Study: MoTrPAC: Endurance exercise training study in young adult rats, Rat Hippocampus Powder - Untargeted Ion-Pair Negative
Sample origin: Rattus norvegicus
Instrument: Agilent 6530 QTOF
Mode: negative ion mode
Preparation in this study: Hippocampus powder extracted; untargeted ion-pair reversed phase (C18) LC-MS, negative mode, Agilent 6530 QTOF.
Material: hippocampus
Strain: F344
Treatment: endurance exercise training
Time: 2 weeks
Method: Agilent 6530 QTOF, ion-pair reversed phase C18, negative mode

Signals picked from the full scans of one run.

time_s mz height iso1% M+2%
878 1160.950 1.7e3 - -
878 937.404 1.3e3 - -
878 469.029 1.2e3 - -
878 314.170 1.2e3 - -
878 1188.047 1.2e3 - -
878 1118.032 1.1e3 - -
878 752.496 1.1e3 - -
878 1044.036 1.0e3 - -
878 1026.025 9.3e2 - -
879 389.309 3.2e3 38 -
879 1155.189 2.0e3 - -
879 1062.024 1.9e3 - -
879 992.011 1.5e3 - -
879 495.333 1.2e3 - -
879 1142.039 1.1e3 - -
879 1146.040 1.1e3 - -
879 1034.024 9.7e2 68 -
879 824.608 9.2e2 - -
879 1133.039 8.6e2 - -
880 809.599 4.0e3 56 22
880 557.428 3.5e3 38 -
880 730.304 3.3e3 38 -
880 475.175 1.9e3 - -
880 824.555 1.8e3 44 -
880 1039.426 1.6e3 - -
880 955.458 1.4e3 - -
880 374.162 1.4e3 - -
880 554.454 1.4e3 - -
880 1080.040 1.2e3 - -
880 1120.035 1.2e3 - -
880 1124.406 1.2e3 - -
880 1072.045 1.1e3 - -
880 1157.048 1.0e3 - -
880 557.176 9.7e2 - -
880 977.544 9.5e2 - -
880 817.283 9.4e2 - -
881 880.444 2.1e3 63 -
881 1070.216 1.9e3 - -
881 902.427 1.8e3 67 -
881 353.201 1.8e3 - -
881 478.149 1.7e3 - -
881 567.104 1.7e3 50 -
881 560.152 1.2e3 - -
881 565.332 1.2e3 - -
881 822.036 1.2e3 - -
881 1002.031 1.2e3 - -
881 1174.033 1.1e3 - -
881 924.412 1.1e3 - -
881 566.239 1.1e3 - -
881 1106.033 1.0e3 - -
881 1082.019 9.5e2 - -
881 1149.040 9.2e2 - -
881 587.324 9.2e2 - -
881 1074.036 9.2e2 - -
882 734.412 2.7e3 - -
882 1012.023 1.1e3 - -
882 1194.036 1.0e3 - -
882 551.031 1.0e3 - -
882 551.324 8.9e2 - -
882 562.358 8.8e2 - -
883 1038.423 2.9e3 - -
883 728.267 2.7e3 - -
883 1123.401 2.1e3 - -
883 813.242 1.3e3 - -
883 727.642 1.2e3 - -
883 1040.028 1.2e3 - -
883 397.227 1.1e3 - -
883 668.629 1.1e3 - -
883 1160.045 1.0e3 - -
883 1040.430 9.9e2 - -
883 558.295 8.6e2 - -
884 1129.152 3.6e3 38 -
884 931.464 3.2e3 69 28
884 494.331 2.6e3 - -
884 822.613 1.7e3 70 -
884 871.247 1.7e3 - -
884 557.281 1.3e3 - -
884 725.288 1.2e3 - -
884 1102.042 9.7e2 - -
885 783.295 3.8e3 33 -
885 786.268 3.3e3 44 -
885 570.333 2.2e3 - -
885 489.365 1.6e3 - -
885 868.273 1.5e3 - -
885 497.317 1.5e3 - -
885 865.296 1.2e3 - -
885 475.337 1.2e3 - -
885 485.277 1.1e3 - -
885 552.331 1.0e3 - -
886 1100.111 2.1e3 - -
886 507.273 1.8e3 - -
886 672.252 1.7e3 - -
886 528.474 1.5e3 - -
886 945.477 1.2e3 62 -
886 529.295 9.6e2 - -
886 732.618 9.6e2 - -
887 845.183 3.3e3 - -
887 554.301 1.7e3 - -
887 1015.136 1.7e3 - -
887 1185.082 1.3e3 - -
887 1182.034 1.1e3 - -
887 491.324 9.4e2 - -
888 728.593 8.9e2 - -
890 532.237 4.0e3 - -
890 410.206 2.9e3 - -
890 312.149 2.2e3 - -
890 810.541 1.9e3 48 -
890 843.251 1.7e3 - -
890 130.935 1.5e3 - -
890 495.262 1.2e3 - -
890 592.257 1.1e3 - -
890 722.361 1.1e3 - -
890 632.232 1.1e3 - -
890 323.165 1.0e3 - -
890 785.439 9.1e2 - -
890 1183.935 9.1e2 - -
890 1121.940 8.5e2 - -
891 980.947 3.9e3 - -
891 293.158 3.8e3 - -
891 59.010 3.7e3 - -
891 507.236 3.6e3 32 -
891 552.290 3.4e3 39 -
891 730.567 2.7e3 - -
891 557.344 2.4e3 - -
891 667.577 2.2e3 45 -
891 533.248 1.5e3 - -
891 1174.875 1.4e3 - -
891 721.359 1.4e3 - -
891 468.994 1.1e3 - -
891 732.567 8.8e2 - -
892 571.287 3.2e3 - -
893 834.987 3.5e3 17 -
893 651.329 3.3e3 - -
893 919.958 2.7e3 - -
893 826.409 2.5e3 47 -
893 607.282 2.4e3 - -
893 953.424 1.7e3 78 -
893 1089.909 1.6e3 - -
893 911.695 1.5e3 - -
893 823.554 1.3e3 51 -
893 554.260 1.3e3 - -
893 576.334 1.3e3 - -
893 984.924 1.2e3 - -
893 561.316 1.2e3 - -
893 574.128 1.0e3 - -
893 1107.941 1.0e3 - -
893 1018.331 9.3e2 - -
893 1038.394 9.2e2 - -
894 750.017 3.3e3 29 -
894 578.288 3.1e3 - -
894 1004.932 2.2e3 - -
894 579.297 2.0e3 - -
894 928.223 1.8e3 - -
894 758.279 1.8e3 - -
894 492.128 1.7e3 - -
894 489.153 1.7e3 - -
894 1042.330 1.4e3 - -
894 818.436 1.1e3 - -
894 573.279 1.1e3 - -
894 566.059 9.1e2 - -
895 496.276 3.4e3 - -
895 957.360 2.2e3 58 -
895 1119.037 2.0e3 - -
895 673.308 1.9e3 61 -
895 994.280 1.9e3 - -
895 773.205 1.2e3 - -
895 981.947 1.1e3 - -
895 1127.298 1.1e3 - -
895 1013.192 1.1e3 - -
895 1185.946 8.6e2 - -
896 872.387 3.5e3 82 24
896 389.280 2.9e3 - -
896 892.449 2.8e3 72 -
896 1071.468 2.4e3 51 -
896 1034.065 2.3e3 38 -
896 836.392 1.1e3 - -
896 770.228 1.0e3 - -
896 491.287 9.5e2 - -
896 506.310 9.5e2 - -
896 467.275 9.3e2 - -
896 1061.937 9.3e2 - -
896 864.421 8.8e2 - -
897 714.245 3.5e3 36 -
897 597.261 3.3e3 38 -
897 552.232 3.3e3 36 -
897 1091.527 3.3e3 69 -
897 688.232 3.2e3 - -
897 568.222 2.9e3 - -
897 711.270 2.6e3 - -
897 949.096 2.5e3 38 -
897 708.296 2.1e3 - -
897 1047.467 1.7e3 - -
897 884.187 1.7e3 - -
897 303.211 1.6e3 - -
897 1156.436 1.5e3 78 -
897 1176.500 1.4e3 - -
897 1132.437 1.4e3 - -
897 848.388 1.3e3 - -
897 977.421 1.3e3 - -
897 594.258 1.3e3 - -
